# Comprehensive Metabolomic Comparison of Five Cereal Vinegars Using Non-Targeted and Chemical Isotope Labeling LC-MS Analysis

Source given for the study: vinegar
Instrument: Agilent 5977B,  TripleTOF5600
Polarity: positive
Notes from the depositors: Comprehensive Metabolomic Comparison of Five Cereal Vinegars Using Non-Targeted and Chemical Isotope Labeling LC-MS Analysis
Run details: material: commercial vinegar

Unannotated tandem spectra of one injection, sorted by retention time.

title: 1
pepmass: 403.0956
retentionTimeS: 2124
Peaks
{403.0963, 494}
{385.0757, 516}
{185.0787, 424}
{157.0152, 329}
{138.9998, 290}
{129.0178, 1000}
{69.0011, 27}

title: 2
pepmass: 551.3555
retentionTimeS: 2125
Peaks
{551.6470, 241}
{551.6193, 464}
{551.4957, 334}
{551.4185, 780}
{551.3831, 37}
{551.3589, 149}
{551.3317, 1000}
{551.2855, 223}

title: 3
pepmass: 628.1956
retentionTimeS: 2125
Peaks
{445.1204, 355}
{429.0864, 334}
{404.1368, 28}
{371.1013, 544}
{355.0720, 1000}
{341.0247, 227}
{341.0072, 78}
{324.9877, 25}
{297.0890, 36}
{297.0780, 36}
{281.0526, 614}
{268.9761, 92}
{266.9982, 514}
{265.0156, 57}
{250.9642, 78}
{223.0592, 340}
{207.0324, 302}
{147.0690, 51}
{136.0411, 33}
{73.0516, 15}
{73.0470, 48}

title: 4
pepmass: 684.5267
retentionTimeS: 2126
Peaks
{684.5182, 512}
{537.4641, 24}
{489.0462, 68}
{439.3239, 22}
{429.0877, 1000}
{425.3275, 127}
{411.2987, 42}
{400.9782, 186}
{355.0723, 184}
{341.0180, 503}
{283.2699, 173}
{281.0578, 164}
{266.9887, 135}
{250.9647, 16}
{221.0840, 268}
{207.0307, 230}
{153.0947, 38}
{147.0700, 56}
{73.0445, 62}

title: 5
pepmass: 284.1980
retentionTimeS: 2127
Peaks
{133.0872, 1000}
{73.0324, 247}

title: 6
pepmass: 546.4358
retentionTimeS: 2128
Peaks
{529.3840, 1000}
{528.4949, 999}

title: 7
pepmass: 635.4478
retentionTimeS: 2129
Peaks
{635.5247, 148}
{635.4766, 230}
{635.4537, 896}
{635.4216, 1000}
{635.3936, 49}
{635.3735, 99}

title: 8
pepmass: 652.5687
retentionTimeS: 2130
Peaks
{652.5739, 1000}
{634.5697, 113}
{370.2882, 43}
{369.3180, 119}
{333.2888, 41}
{283.2651, 38}
{115.0866, 145}
{70.0652, 61}

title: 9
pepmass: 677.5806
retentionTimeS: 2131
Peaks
{677.5797, 1000}
{395.3312, 121}
{378.2930, 65}
{377.3181, 134}
{115.0877, 36}
{80.9474, 11}

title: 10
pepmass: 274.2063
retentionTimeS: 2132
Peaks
{256.2647, 330}
{256.2556, 102}
{230.2518, 58}
{212.2388, 74}
{201.0463, 1000}
{183.0345, 52}
{173.0522, 84}
{171.0437, 17}
{168.0600, 22}
{153.0669, 32}
{129.0722, 39}
{128.0607, 53}
{106.0884, 79}
{102.0909, 77}
{95.0058, 41}
{88.0764, 96}
{77.0377, 89}
{71.0908, 29}
{70.0681, 177}
{57.0720, 99}

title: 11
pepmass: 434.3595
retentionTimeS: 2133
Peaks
{434.3627, 1000}
{388.3583, 594}
{388.3174, 119}

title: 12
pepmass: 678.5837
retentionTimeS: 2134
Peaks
{678.5938, 1000}
{660.5894, 89}
{660.5585, 59}
{377.3114, 89}
{115.0875, 74}
{70.0683, 43}
